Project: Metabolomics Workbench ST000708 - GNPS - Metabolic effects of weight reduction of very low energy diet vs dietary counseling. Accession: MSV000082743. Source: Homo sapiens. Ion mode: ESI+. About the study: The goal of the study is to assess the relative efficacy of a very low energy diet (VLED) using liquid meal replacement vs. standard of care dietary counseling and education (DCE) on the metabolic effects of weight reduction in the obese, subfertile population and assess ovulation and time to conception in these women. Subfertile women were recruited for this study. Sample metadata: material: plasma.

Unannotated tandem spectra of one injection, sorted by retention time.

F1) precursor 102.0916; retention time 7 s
60.045:100 102.088:69 60.082:10

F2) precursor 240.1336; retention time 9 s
240.134:100 127.087:51 85.041:26 198.088:14 180.983:12 149.021:7 157.062:3

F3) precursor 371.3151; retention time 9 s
355.059:100 129.055:65 281.061:49 59.066:43 267.005:40 249.025:31 101.057:15 238.936:8 102.129:5

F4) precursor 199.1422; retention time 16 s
157.968:100 98.958:32 116.945:24 157.089:24 98.972:21 138.962:16 57.936:14 157.945:10 113.979:9 74.094:8 158.006:7 115.044:7 180.969:7 85.939:7

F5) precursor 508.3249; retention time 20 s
508.324:100 133.085:23 177.113:15 496.971:15 89.061:12 221.140:10 502.982:8 502.998:7 265.168:7 199.121:5 155.098:4 221.157:4 87.046:3 124.080:3

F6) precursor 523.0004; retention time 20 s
522.998:100 517.322:50 133.085:23 517.660:20 89.061:16 177.112:14 511.651:10 221.136:9 265.162:8 506.306:5 155.100:5 199.124:4 397.245:4 353.222:4

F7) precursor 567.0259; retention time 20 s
567.025:100 561.350:33 133.086:20 177.112:14 89.061:13 555.674:11 561.679:9 309.188:8 221.137:7 265.166:5 243.150:5 556.016:4 353.215:4 199.127:4

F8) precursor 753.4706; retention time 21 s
753.470:100 599.298:19 744.982:15 731.372:12 751.003:10 336.682:9 745.450:8 671.387:7 474.846:7 637.234:5 177.112:5 555.285:4 133.083:4 475.842:4

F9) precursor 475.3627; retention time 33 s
475.365:100 376.260:74 88.113:6 100.114:6

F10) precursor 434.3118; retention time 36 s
417.216:100 434.310:98 119.086:26 120.089:20 135.080:13 59.063:8 136.084:7 121.093:5 283.143:4

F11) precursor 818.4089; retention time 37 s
415.210:100 432.238:43 818.416:36 387.177:26 404.204:11 119.086:10 281.137:6

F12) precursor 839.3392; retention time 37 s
453.167:100 425.134:29 464.369:18 839.336:15 463.362:14

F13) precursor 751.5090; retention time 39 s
376.257:100 751.507:45 437.193:31

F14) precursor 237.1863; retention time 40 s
237.187:100 86.097:24 87.101:23 88.103:7 98.976:4 159.034:4 163.043:2 58.067:1 154.978:1 59.070:1 158.998:1

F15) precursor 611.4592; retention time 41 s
235.181:100 236.183:62 86.097:5

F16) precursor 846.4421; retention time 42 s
415.211:100 432.236:51 846.444:37 119.086:8 281.138:5

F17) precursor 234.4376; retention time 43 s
217.106:100 86.098:40 173.081:28 155.070:17 111.046:13 113.951:13 181.101:10 199.117:7 155.081:7 174.006:7 83.050:5 199.166:5 199.092:4

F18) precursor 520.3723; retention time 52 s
511.864:100 520.375:87 503.300:36 88.112:30 317.179:25 461.221:18 503.237:17 438.194:15 502.227:12 503.207:10 177.116:9 133.085:8 332.284:8 326.766:8

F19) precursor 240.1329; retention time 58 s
240.135:100 127.086:67 85.041:32 149.022:9 157.983:8 198.126:8 85.052:6 198.082:6 156.071:6 223.097:6 180.977:5 157.083:5 198.095:5

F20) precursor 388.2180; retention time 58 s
371.198:100 315.136:60 371.323:52 175.015:38 129.052:26 355.070:13 259.188:13 371.223:12 288.250:12 371.293:11 241.172:11 259.075:9 147.062:7 111.048:6

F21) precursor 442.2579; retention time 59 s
442.263:100 100.113:69 425.242:52 200.986:37 425.301:21 182.988:21 182.972:19 425.212:16 425.319:16 101.024:16 71.087:15 83.090:14 261.929:13 180.979:12

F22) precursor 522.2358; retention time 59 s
449.148:100 393.085:61 522.241:50 505.227:47 505.205:17 337.021:12 265.099:11 105.071:9 119.047:7

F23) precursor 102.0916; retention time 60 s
60.047:100 102.093:67 60.083:10

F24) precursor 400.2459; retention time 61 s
88.112:100 400.248:31 86.031:5 339.985:5

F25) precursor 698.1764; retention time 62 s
638.156:100 698.176:51 594.162:22 656.161:5 521.133:5

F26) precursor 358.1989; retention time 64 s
341.092:100 358.202:33 256.965:20 152.063:7 229.046:7 256.984:6 313.146:6 228.097:5 149.021:4 196.918:4

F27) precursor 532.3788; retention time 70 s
532.380:100 515.357:45 403.230:13 277.213:7 412.136:4 209.110:4 121.065:4 133.093:3 89.056:3 177.118:2 165.091:2 88.114:2

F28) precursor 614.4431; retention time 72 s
614.447:100 227.200:54 555.167:23 597.414:10 555.200:6 495.128:4 133.086:4 597.390:4 496.162:3 597.443:3

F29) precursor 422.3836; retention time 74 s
349.096:100 405.160:68 88.114:64 293.028:43 405.146:26 387.330:13 85.029:12 223.134:10 240.989:8 127.111:6

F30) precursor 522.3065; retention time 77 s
522.308:100 319.194:43 463.232:33 463.251:11 182.995:6 403.206:5 184.074:5 487.313:4 419.253:3 137.147:2 186.082:2
